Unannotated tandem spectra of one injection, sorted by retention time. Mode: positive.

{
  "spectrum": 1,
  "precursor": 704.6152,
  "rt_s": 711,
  "peaks": [[184.0752, 10], [227.1973, 5], [300.0969, 9], [418.2315, 5], [419.2124, 5], [437.2065, 14], [561.4861, 7], [572.9740, 6], [579.3682, 12], [593.9377, 8], [630.6009, 6], [635.5166, 11], [647.0203, 10], [664.4448, 9], [664.9832, 10], [676.4688, 6], [700.5658, 5], [701.5208, 11], [701.5774, 8], [702.6312, 7], [704.6155, 100]]
}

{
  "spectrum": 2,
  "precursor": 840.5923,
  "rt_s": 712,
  "peaks": [[256.0714, 10], [262.0598, 10], [271.0150, 17], [333.0491, 16], [375.2879, 14], [425.0148, 10], [469.1663, 13], [484.1468, 11], [558.3242, 9], [576.4883, 11], [613.5155, 15], [704.6183, 100], [705.6143, 26], [707.1479, 9], [770.5166, 13], [775.6251, 9], [779.6031, 9], [794.2071, 15], [800.9736, 8], [836.6353, 9], [837.7811, 9], [838.6445, 12]]
}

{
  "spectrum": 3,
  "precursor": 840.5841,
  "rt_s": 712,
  "peaks": [[168.1428, 9], [236.0260, 8], [274.2089, 9], [464.1830, 8], [528.8969, 7], [551.4501, 6], [614.4706, 11], [640.4508, 6], [675.5355, 6], [704.6224, 100], [704.7278, 6], [705.6190, 59], [706.6328, 10], [707.6422, 6], [708.6103, 8], [745.4077, 6], [758.9495, 8], [769.3141, 8], [774.9688, 9], [794.9431, 7], [806.5356, 10], [837.8292, 7]]
}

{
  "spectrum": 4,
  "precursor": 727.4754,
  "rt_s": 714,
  "peaks": [[133.9811, 14], [142.1219, 14], [205.2019, 17], [218.1005, 15], [235.1285, 14], [263.2526, 14], [351.2568, 14], [359.2111, 17], [366.1280, 14], [395.0247, 13], [414.0312, 14], [440.7763, 12], [446.9623, 19], [643.3807, 14], [663.6041, 14], [675.3233, 13], [685.4427, 33], [725.1721, 24], [725.5844, 16], [725.7430, 14], [725.8542, 38], [727.4656, 100]]
}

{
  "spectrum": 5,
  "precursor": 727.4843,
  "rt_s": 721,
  "peaks": [[115.9655, 9], [210.9545, 8], [251.1686, 8], [288.9401, 11], [307.1362, 10], [318.1265, 9], [318.2119, 7], [330.8955, 7], [335.1673, 11], [346.9370, 8], [426.2970, 8], [477.1920, 10], [492.1137, 10], [584.4777, 8], [656.2404, 7], [681.4606, 8], [687.4294, 17], [724.8231, 7], [725.0320, 9], [725.1456, 12], [725.4797, 26], [727.4807, 100]]
}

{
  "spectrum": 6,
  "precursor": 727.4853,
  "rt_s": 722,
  "peaks": [[142.9526, 6], [217.1161, 7], [226.8950, 10], [287.0493, 6], [312.0836, 9], [348.2508, 7], [379.8143, 6], [525.1513, 9], [573.4931, 11], [583.5079, 6], [589.5059, 6], [655.4005, 8], [682.4361, 8], [685.4323, 17], [724.5709, 8], [724.8199, 23], [724.8770, 10], [725.1595, 15], [725.5170, 13], [725.6467, 10], [725.8430, 8], [727.4872, 100]]
}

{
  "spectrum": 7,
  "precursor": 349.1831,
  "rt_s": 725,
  "peaks": [[180.1158, 10], [214.0119, 11], [215.0263, 9], [347.1573, 9], [347.1978, 9], [349.1845, 100]]
}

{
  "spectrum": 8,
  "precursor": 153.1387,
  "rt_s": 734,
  "peaks": [[96.0850, 8], [96.1191, 4], [107.0595, 4], [110.0833, 7], [111.0891, 11], [123.0791, 6], [125.1093, 6], [137.0990, 6], [150.1027, 7], [153.1408, 100]]
}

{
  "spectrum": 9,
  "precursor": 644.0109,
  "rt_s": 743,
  "peaks": [[184.0739, 9], [219.8841, 7], [242.8281, 8], [253.0849, 9], [261.0298, 8], [282.7934, 8], [318.8047, 9], [340.8690, 9], [377.9453, 7], [378.6953, 7], [378.9986, 7], [396.9859, 9], [406.1340, 7], [415.0000, 8], [424.2338, 7], [431.8349, 8], [433.4454, 9], [437.9032, 8], [454.1434, 7], [531.1097, 8], [536.0471, 12], [644.0098, 100]]
}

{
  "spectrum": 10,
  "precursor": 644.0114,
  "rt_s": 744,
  "peaks": [[117.0818, 19], [177.1105, 13], [211.9084, 10], [225.8580, 11], [253.8645, 10], [254.8525, 10], [267.9712, 11], [286.8916, 13], [286.9816, 10], [334.9079, 13], [352.8256, 11], [378.4245, 11], [381.0706, 12], [406.9521, 13], [407.0418, 13], [439.9880, 11], [443.7555, 12], [456.9903, 11], [475.9893, 11], [479.7579, 13], [611.8904, 12], [644.0134, 100]]
}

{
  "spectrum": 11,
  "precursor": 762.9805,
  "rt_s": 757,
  "peaks": [[123.0171, 14], [160.9723, 13], [202.8725, 12], [202.8993, 14], [230.8896, 16], [275.8870, 12], [308.8526, 12], [320.7747, 12], [386.2806, 12], [393.9714, 12], [475.9880, 12], [477.9846, 15], [539.9995, 21], [602.0146, 48], [637.9453, 14], [677.9584, 98], [678.9838, 13], [695.9713, 85], [721.9499, 100], [739.9670, 28], [740.9799, 12], [755.0847, 12]]
}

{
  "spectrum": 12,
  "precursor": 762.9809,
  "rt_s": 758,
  "peaks": [[139.0447, 11], [248.9008, 11], [272.9559, 11], [415.9778, 9], [497.9913, 11], [502.0107, 9], [540.0073, 21], [564.0197, 13], [601.9574, 9], [602.0336, 36], [622.0211, 15], [623.0294, 9], [675.9744, 9], [677.9694, 94], [678.9626, 27], [679.9797, 14], [693.9597, 12], [695.9730, 47], [719.9640, 18], [721.9536, 100], [722.9581, 25], [739.9612, 33]]
}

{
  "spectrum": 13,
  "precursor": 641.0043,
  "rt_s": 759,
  "peaks": [[129.0555, 37], [149.9418, 26], [181.0145, 26], [206.9134, 27], [214.9203, 49], [230.8949, 27], [324.0613, 21], [344.8806, 27], [431.7551, 19], [463.0952, 25], [519.0023, 20], [520.8652, 26], [532.9434, 31], [533.8140, 26], [552.8564, 20], [553.3694, 20], [580.6650, 26], [585.2422, 28], [602.0197, 100], [603.0316, 41], [615.5979, 32], [641.0098, 59]]
}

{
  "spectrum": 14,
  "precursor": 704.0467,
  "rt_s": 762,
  "peaks": [[186.0086, 10], [244.9167, 12], [270.8571, 12], [282.8763, 14], [331.8140, 14], [344.7734, 11], [344.9467, 10], [358.9518, 12], [457.9750, 10], [491.7180, 9], [520.0050, 11], [526.2322, 11], [539.9968, 11], [554.0538, 11], [577.6340, 12], [582.7126, 9], [596.1944, 9], [602.0117, 16], [622.0231, 15], [622.0761, 8], [644.0132, 100], [694.9623, 10]]
}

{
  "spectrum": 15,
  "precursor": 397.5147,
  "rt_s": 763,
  "peaks": [[113.9632, 26], [115.9599, 100], [131.9733, 14], [133.9707, 41], [151.9809, 8], [157.9661, 8], [238.8888, 7], [247.9299, 10], [271.9389, 8], [286.9807, 7], [295.9802, 11], [298.9672, 7], [304.3103, 7], [305.9894, 7], [307.9792, 16], [317.9723, 9], [328.9805, 21], [336.9829, 12], [353.9622, 11], [373.9695, 18], [375.9601, 8], [395.9652, 14]]
}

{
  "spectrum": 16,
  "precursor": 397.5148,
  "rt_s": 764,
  "peaks": [[98.9749, 14], [113.9592, 19], [115.9599, 100], [123.9999, 14], [133.9694, 69], [142.0156, 13], [228.9725, 18], [247.9305, 19], [256.9592, 14], [288.9272, 16], [298.9775, 22], [307.9717, 15], [311.9455, 18], [317.9848, 17], [331.9552, 16], [333.9449, 22], [353.9554, 20], [371.9552, 19], [373.9664, 51], [379.9758, 15], [393.9591, 21], [394.9680, 14]]
}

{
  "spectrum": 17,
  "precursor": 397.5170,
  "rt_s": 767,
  "peaks": [[115.9604, 100], [125.9871, 7], [131.9797, 6], [133.9714, 49], [159.9654, 6], [177.9764, 7], [256.9701, 7], [269.9354, 6], [287.8073, 7], [288.9366, 7], [295.9833, 16], [298.9688, 12], [316.9859, 6], [317.9906, 10], [318.9780, 9], [327.9964, 8], [337.9818, 7], [338.9869, 7], [349.9897, 9], [371.9664, 6], [393.9669, 14], [395.0164, 7]]
}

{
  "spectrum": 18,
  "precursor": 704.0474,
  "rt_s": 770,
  "peaks": [[368.7879, 6], [390.7434, 5], [440.7128, 5], [477.1395, 5], [519.9167, 4], [541.0048, 7], [544.2700, 8], [568.6139, 8], [570.7084, 9], [573.8412, 8], [602.0213, 12], [602.0721, 6], [602.9783, 10], [622.0286, 7], [622.0789, 6], [623.0280, 12], [624.0217, 12], [637.9810, 5], [644.0092, 100], [645.0103, 4], [660.9837, 11], [685.9903, 18]]
}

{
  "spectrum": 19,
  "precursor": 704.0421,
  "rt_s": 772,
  "peaks": [[162.0036, 6], [266.9102, 7], [311.9170, 7], [315.9001, 11], [349.0775, 8], [362.8870, 9], [433.7097, 8], [452.7729, 7], [455.9896, 8], [512.9352, 7], [541.6445, 13], [558.2142, 8], [561.9923, 12], [575.9558, 9], [579.7104, 6], [589.6961, 7], [602.0495, 17], [617.9704, 9], [622.0149, 8], [644.0015, 100], [645.0414, 22], [694.5992, 7]]
}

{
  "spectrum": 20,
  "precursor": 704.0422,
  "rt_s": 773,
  "peaks": [[159.0656, 12], [311.9553, 11], [349.9727, 12], [387.7592, 15], [424.9023, 12], [468.7372, 14], [494.8145, 12], [540.0231, 11], [544.6866, 11], [546.1123, 12], [571.7366, 13], [602.0305, 35], [602.1040, 21], [610.9510, 15], [620.6376, 10], [625.0117, 15], [628.6913, 10], [637.9542, 11], [643.9623, 13], [644.0102, 100], [645.0144, 16], [698.9800, 15]]
}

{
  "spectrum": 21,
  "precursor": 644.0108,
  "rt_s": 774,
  "peaks": [[290.7925, 6], [310.9061, 8], [336.8004, 8], [336.9433, 9], [353.7561, 6], [368.7457, 7], [374.9632, 8], [409.7496, 7], [442.6941, 8], [443.7356, 11], [454.9867, 7], [456.0076, 8], [469.7460, 7], [478.9852, 9], [513.7209, 9], [518.0004, 9], [542.6486, 7], [543.7423, 8], [602.0289, 40], [622.0308, 12], [623.0380, 10], [644.0090, 100]]
}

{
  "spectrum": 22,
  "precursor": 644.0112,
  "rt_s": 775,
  "peaks": [[99.9959, 7], [189.9594, 7], [214.9179, 8], [421.7296, 9], [435.9796, 10], [450.6594, 7], [456.0027, 7], [469.6819, 9], [477.9784, 6], [486.9228, 7], [518.0495, 6], [520.0015, 6], [531.9297, 8], [539.9900, 9], [559.1191, 8], [561.9767, 7], [582.0208, 6], [599.9733, 6], [602.0186, 19], [604.0526, 8], [622.0225, 7], [644.0101, 100]]
}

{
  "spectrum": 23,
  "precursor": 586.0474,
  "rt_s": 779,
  "peaks": [[215.9897, 13], [260.9255, 10], [283.8576, 16], [338.8383, 13], [366.7981, 9], [386.6923, 9], [388.8036, 11], [393.9696, 12], [396.9698, 11], [399.7637, 16], [411.9335, 16], [475.9573, 15], [475.9911, 10], [493.7433, 13], [493.9897, 11], [497.0187, 10], [507.6898, 9], [517.8634, 10], [526.1593, 15], [539.0986, 9], [558.0140, 100], [586.0461, 11]]
}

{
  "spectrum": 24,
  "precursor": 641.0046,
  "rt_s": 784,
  "peaks": [[269.0497, 8], [292.9512, 12], [325.9284, 9], [373.9705, 9], [409.6874, 17], [468.7870, 8], [477.9839, 10], [485.1438, 10], [540.0087, 9], [552.9963, 11], [562.0017, 15], [582.0210, 18], [582.8760, 13], [584.7796, 11], [602.0261, 100], [602.0820, 12], [603.0348, 19], [619.9577, 23], [622.0340, 22], [623.5976, 9], [624.0249, 10], [631.0129, 10]]
}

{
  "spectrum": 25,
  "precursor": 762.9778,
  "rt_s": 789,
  "peaks": [[225.9572, 10], [269.9683, 9], [476.9852, 8], [478.0009, 8], [518.0078, 11], [537.0005, 9], [540.0175, 16], [547.8737, 11], [602.0255, 33], [602.0948, 10], [677.9632, 100], [678.9692, 8], [695.9769, 37], [704.9833, 8], [719.9526, 18], [721.8743, 14], [721.9528, 26], [722.9413, 25], [722.9758, 20], [739.9653, 17], [739.9951, 16], [740.9427, 10]]
}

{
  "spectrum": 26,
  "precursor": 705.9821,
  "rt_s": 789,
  "peaks": [[313.8414, 7], [519.9965, 3], [534.7855, 5], [540.0009, 10], [582.0132, 6], [599.9708, 9], [602.0346, 22], [602.9860, 11], [622.0051, 9], [622.0425, 14], [623.7002, 4], [644.0090, 100], [644.1035, 4], [689.9205, 7], [695.9609, 9], [705.9830, 21]]
}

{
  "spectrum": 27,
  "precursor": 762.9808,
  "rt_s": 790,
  "peaks": [[275.8972, 11], [302.9954, 12], [327.9266, 16], [393.9781, 10], [482.0040, 13], [502.0096, 10], [539.9987, 15], [540.0596, 12], [541.0259, 10], [602.0269, 77], [603.0303, 10], [637.9583, 11], [675.9652, 13], [676.9861, 10], [677.9632, 100], [678.9571, 13], [695.9613, 22], [696.9868, 22], [713.9794, 14], [721.9520, 85], [739.9736, 14], [740.9548, 21]]
}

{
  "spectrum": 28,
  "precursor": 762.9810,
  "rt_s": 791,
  "peaks": [[270.9788, 13], [336.9520, 13], [371.9879, 15], [373.9920, 13], [410.9785, 14], [456.0393, 16], [478.0021, 14], [540.0144, 18], [574.8902, 20], [602.0143, 33], [603.0405, 13], [622.0421, 41], [624.0388, 15], [662.8627, 13], [677.9562, 100], [678.9448, 17], [695.9776, 98], [705.9856, 20], [721.9554, 90], [722.9621, 27], [723.9897, 13], [739.9617, 52]]
}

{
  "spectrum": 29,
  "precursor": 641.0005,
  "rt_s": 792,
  "peaks": [[349.9451, 9], [354.0095, 11], [387.3047, 11], [445.9390, 9], [451.0408, 8], [458.1933, 13], [462.6586, 7], [475.9954, 7], [477.2497, 9], [515.4117, 12], [518.0234, 11], [540.0131, 10], [555.6950, 9], [567.6758, 10], [582.0179, 6], [582.0515, 13], [601.9636, 9], [602.0233, 100], [603.0330, 20], [622.4536, 7], [623.0037, 6], [623.9532, 15]]
}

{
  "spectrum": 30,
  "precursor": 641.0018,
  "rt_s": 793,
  "peaks": [[168.1039, 24], [270.8374, 15], [309.0004, 26], [355.0102, 11], [393.1083, 18], [540.0239, 9], [542.0246, 15], [553.3079, 24], [562.0011, 26], [579.0202, 16], [582.0126, 37], [601.9756, 20], [602.0226, 100], [602.0667, 63], [602.9153, 9], [603.0350, 26], [637.9559, 11], [637.9942, 17], [641.0033, 17]]
}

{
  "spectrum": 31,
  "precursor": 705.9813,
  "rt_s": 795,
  "peaks": [[208.0155, 9], [333.8442, 10], [341.2284, 17], [441.8250, 7], [457.0334, 18], [497.9400, 7], [548.7827, 14], [582.0091, 16], [602.0175, 17], [606.8597, 14], [621.9606, 7], [622.0222, 30], [639.9707, 7], [642.8116, 11], [644.0112, 100], [644.9839, 6], [645.0279, 11], [648.0977, 9], [657.9651, 6], [685.9781, 30], [692.9879, 8], [705.9809, 35]]
}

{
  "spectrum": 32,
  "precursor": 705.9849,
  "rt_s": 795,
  "peaks": [[134.9654, 9], [369.9384, 5], [462.6765, 6], [517.9942, 5], [542.6473, 4], [563.0184, 6], [581.9842, 6], [582.0191, 14], [602.0090, 15], [603.0151, 21], [604.0281, 8], [622.0367, 7], [623.0184, 9], [630.9887, 4], [639.9595, 7], [641.2255, 5], [644.0187, 100], [645.0096, 10], [646.0318, 4], [650.9362, 4], [677.9955, 7], [685.9947, 4]]
}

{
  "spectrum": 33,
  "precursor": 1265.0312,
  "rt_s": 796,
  "peaks": [[387.0588, 5], [478.7290, 6], [499.8360, 11], [554.6593, 13], [557.6737, 13], [574.7085, 4], [595.7516, 4], [622.0338, 15], [625.6357, 6], [643.9424, 12], [644.0063, 100], [644.1277, 10], [644.9315, 7], [644.9861, 11], [645.0161, 16], [877.1731, 9], [1087.6639, 6], [1096.6692, 3]]
}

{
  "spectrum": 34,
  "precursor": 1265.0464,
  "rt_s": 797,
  "peaks": [[524.6906, 8], [533.6176, 6], [539.0766, 14], [557.5987, 8], [604.6553, 6], [619.7008, 8], [622.0323, 16], [636.9359, 6], [644.0089, 100], [645.0190, 25], [646.0013, 12], [646.0451, 9], [803.2737, 4], [1051.6079, 6], [1094.3351, 9], [1110.0231, 12], [1171.4625, 8]]
}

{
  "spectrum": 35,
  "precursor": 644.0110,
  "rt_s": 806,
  "peaks": [[226.9713, 7], [342.0063, 14], [352.9330, 7], [353.1238, 15], [355.8443, 6], [373.9557, 10], [398.7570, 7], [414.9563, 7], [455.9819, 7], [476.0043, 9], [485.7269, 14], [489.2245, 9], [504.7497, 6], [518.0127, 12], [533.1791, 13], [540.2377, 9], [541.7913, 9], [602.0162, 44], [619.6050, 8], [639.9772, 16], [641.5043, 11], [644.0173, 100]]
}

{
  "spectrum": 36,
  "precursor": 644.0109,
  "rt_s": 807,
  "peaks": [[115.9637, 15], [187.9698, 10], [274.9332, 14], [360.8840, 12], [378.7672, 14], [494.8146, 18], [503.0875, 10], [540.0021, 10], [542.0021, 23], [559.9485, 14], [563.0195, 10], [582.0393, 12], [601.9465, 9], [602.0220, 73], [602.2394, 13], [603.0206, 11], [604.0277, 8], [623.0486, 10], [636.9554, 8], [639.9623, 10], [640.9979, 9], [644.0190, 100]]
}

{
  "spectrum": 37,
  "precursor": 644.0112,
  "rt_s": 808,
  "peaks": [[167.9415, 8], [220.9386, 12], [228.7669, 9], [287.9486, 8], [289.9943, 13], [332.8858, 8], [364.2324, 11], [404.8706, 14], [499.9714, 9], [499.9983, 8], [518.0032, 11], [518.0708, 13], [539.9858, 10], [555.9582, 11], [599.9536, 9], [601.9355, 18], [602.0172, 84], [603.0322, 17], [620.9707, 11], [639.9780, 8], [641.0013, 9], [644.0119, 100]]
}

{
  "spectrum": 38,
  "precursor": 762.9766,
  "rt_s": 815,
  "peaks": [[277.1741, 14], [289.9394, 14], [300.8785, 13], [391.9779, 15], [540.0007, 21], [541.0094, 24], [602.0237, 33], [603.1033, 13], [604.0949, 13], [655.0898, 16], [657.9563, 13], [675.9603, 24], [677.9617, 100], [694.9772, 16], [695.9745, 71], [705.9970, 30], [714.0504, 13], [720.9628, 14], [721.9463, 55], [722.9557, 22], [724.0422, 14], [739.9617, 24]]
}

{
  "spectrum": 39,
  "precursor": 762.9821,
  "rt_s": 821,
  "peaks": [[140.0678, 30], [222.0826, 15], [288.8975, 23], [382.3420, 20], [471.8827, 14], [518.0070, 19], [551.7506, 14], [587.9570, 15], [602.0309, 24], [613.9481, 21], [622.0364, 46], [637.9560, 17], [657.9480, 14], [677.9553, 73], [678.9725, 21], [693.9631, 18], [695.9728, 26], [720.9595, 15], [721.9607, 100], [722.9745, 32], [739.9679, 17], [740.9846, 27]]
}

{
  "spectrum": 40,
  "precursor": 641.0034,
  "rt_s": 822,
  "peaks": [[308.9760, 9], [320.9710, 5], [353.4012, 9], [372.9474, 7], [378.9391, 12], [399.9189, 11], [429.8618, 8], [456.7735, 10], [477.9754, 7], [538.0013, 6], [540.0181, 22], [542.0391, 15], [559.6039, 18], [560.3182, 7], [562.0089, 14], [582.0200, 9], [599.9461, 14], [602.0275, 100], [602.1019, 18], [602.9832, 8], [637.9792, 10], [640.9971, 23]]
}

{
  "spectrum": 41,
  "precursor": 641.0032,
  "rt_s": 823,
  "peaks": [[125.9889, 19], [310.9994, 8], [313.1667, 9], [416.9491, 12], [461.1581, 10], [503.8956, 27], [506.6885, 16], [519.0187, 10], [582.0501, 20], [584.9718, 11], [601.7161, 14], [602.0229, 100], [603.0269, 21], [605.0475, 14], [616.9760, 13], [617.9719, 13], [637.9547, 14], [641.0126, 21]]
}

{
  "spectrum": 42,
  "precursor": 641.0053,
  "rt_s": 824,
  "peaks": [[131.0869, 16], [227.9867, 15], [290.9390, 15], [302.7888, 15], [371.9732, 12], [381.9682, 12], [383.7616, 14], [383.8261, 13], [410.9890, 12], [433.9814, 14], [477.9753, 15], [526.6967, 12], [538.0112, 11], [539.9983, 12], [540.0291, 9], [562.1808, 10], [592.7952, 11], [602.0273, 100], [602.9564, 10], [603.0305, 31], [617.9771, 13], [641.0076, 14]]
}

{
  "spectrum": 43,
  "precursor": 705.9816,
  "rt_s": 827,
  "peaks": [[263.0503, 13], [300.9118, 14], [330.9479, 11], [352.0223, 9], [455.9641, 14], [468.8206, 9], [514.0902, 15], [518.0174, 8], [519.9901, 14], [531.9285, 11], [581.9737, 9], [582.0237, 10], [582.6306, 10], [602.0244, 88], [604.0184, 12], [617.9609, 15], [619.9741, 11], [622.0007, 27], [644.0185, 100], [645.0157, 13], [657.9707, 14], [665.9601, 9]]
}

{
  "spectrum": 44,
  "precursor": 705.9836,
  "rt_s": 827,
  "peaks": [[173.0497, 10], [345.1256, 9], [453.7993, 11], [508.6605, 9], [518.0031, 10], [540.0280, 10], [551.3006, 8], [582.0173, 18], [582.9702, 11], [600.5919, 9], [601.8306, 10], [602.0183, 59], [603.0336, 16], [613.9872, 12], [622.0207, 11], [631.0874, 9], [644.0102, 100], [645.0178, 16], [645.9926, 8], [661.8560, 10], [685.9886, 18], [705.9794, 54]]
}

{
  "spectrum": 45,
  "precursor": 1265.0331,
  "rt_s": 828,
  "peaks": [[428.7047, 6], [468.8837, 8], [472.9176, 9], [524.6498, 9], [585.0791, 8], [599.6318, 14], [622.0403, 7], [630.6347, 7], [644.0095, 100], [644.9740, 10], [645.0298, 6], [645.0657, 9], [648.7131, 13], [660.8789, 7], [782.2339, 7], [879.3064, 6], [931.9572, 8], [936.6714, 8], [1102.6957, 12], [1138.7570, 8], [1179.4386, 12], [1187.7341, 6]]
}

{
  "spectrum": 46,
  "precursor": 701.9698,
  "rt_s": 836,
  "peaks": [[334.8498, 7], [344.8727, 10], [423.4217, 9], [459.9848, 7], [520.0071, 11], [539.9927, 6], [558.0132, 3], [582.0267, 6], [585.8683, 3], [598.7037, 5], [601.9731, 4], [602.0030, 8], [603.0169, 6], [617.9692, 4], [644.0059, 100], [645.0059, 7], [646.0265, 7], [685.9735, 6]]
}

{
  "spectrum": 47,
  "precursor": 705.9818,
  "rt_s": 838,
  "peaks": [[448.8316, 14], [453.9961, 9], [502.9050, 11], [516.6265, 8], [582.0011, 14], [582.9536, 5], [599.9622, 13], [600.9498, 5], [602.0218, 40], [602.0703, 14], [602.8455, 12], [618.9474, 7], [620.1333, 12], [622.0289, 19], [637.9697, 11], [643.9512, 15], [644.0158, 80], [644.9942, 21], [645.1769, 10], [665.9694, 8], [704.0121, 9], [705.9803, 100]]
}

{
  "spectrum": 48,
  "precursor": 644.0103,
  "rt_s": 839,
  "peaks": [[205.9751, 6], [341.2410, 9], [368.7938, 8], [374.9516, 8], [455.9761, 8], [459.9344, 5], [479.0006, 8], [498.7869, 7], [501.9827, 9], [509.6644, 7], [514.7620, 6], [517.9885, 7], [538.0102, 14], [562.0024, 9], [582.0262, 8], [582.9995, 6], [602.0197, 60], [602.0970, 8], [603.0302, 4], [631.0279, 9], [640.8385, 7], [644.0161, 100]]
}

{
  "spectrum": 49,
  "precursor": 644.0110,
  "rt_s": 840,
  "peaks": [[196.0578, 12], [247.9363, 7], [249.9674, 10], [270.9706, 11], [310.9896, 12], [326.0690, 9], [351.9533, 11], [414.7651, 12], [455.9763, 13], [461.7873, 9], [473.7697, 10], [475.7850, 8], [508.7435, 9], [562.0083, 12], [582.0060, 13], [585.1743, 9], [602.0226, 85], [602.1007, 21], [604.0338, 9], [633.1686, 8], [639.9738, 21], [644.0114, 100]]
}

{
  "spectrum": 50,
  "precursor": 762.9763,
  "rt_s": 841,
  "peaks": [[140.0649, 17], [198.9974, 20], [256.9257, 15], [272.8767, 12], [409.0544, 14], [455.9837, 16], [540.0234, 23], [544.0543, 23], [602.0240, 29], [622.0366, 28], [667.8646, 14], [677.8856, 13], [677.9683, 46], [678.0438, 14], [695.9515, 15], [695.9936, 33], [697.0054, 16], [701.9384, 13], [705.9897, 28], [721.9431, 100], [722.9725, 25], [739.9716, 20]]
}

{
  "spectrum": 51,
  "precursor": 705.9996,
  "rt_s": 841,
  "peaks": [[186.0187, 16], [365.1528, 10], [435.9992, 14], [495.0520, 10], [527.0862, 8], [540.0190, 15], [550.3568, 9], [552.7476, 10], [554.9675, 13], [582.0410, 16], [583.0644, 8], [598.9875, 7], [602.0412, 54], [610.3178, 10], [622.0527, 8], [637.9674, 13], [639.9932, 11], [644.0265, 77], [645.0316, 14], [685.9826, 11], [690.0270, 10], [705.9964, 100]]
}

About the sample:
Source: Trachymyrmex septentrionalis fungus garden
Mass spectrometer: maXis
Preparation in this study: Fungus gardens extracted with dichloromethane:methanol 2:1; UltiMate 3000 UPLC, Kinetex C18 1.7 um 50x2.1 mm column, maXis Q-TOF, ESI positive.
Sample: method: reverse phase C18, ESI positive, maXis Q-TOF; extract: dichloromethane-methanol 2:1; latitude and longitude as deposited: 34.58 N, 78.45 W; material: fungus garden
Dataset: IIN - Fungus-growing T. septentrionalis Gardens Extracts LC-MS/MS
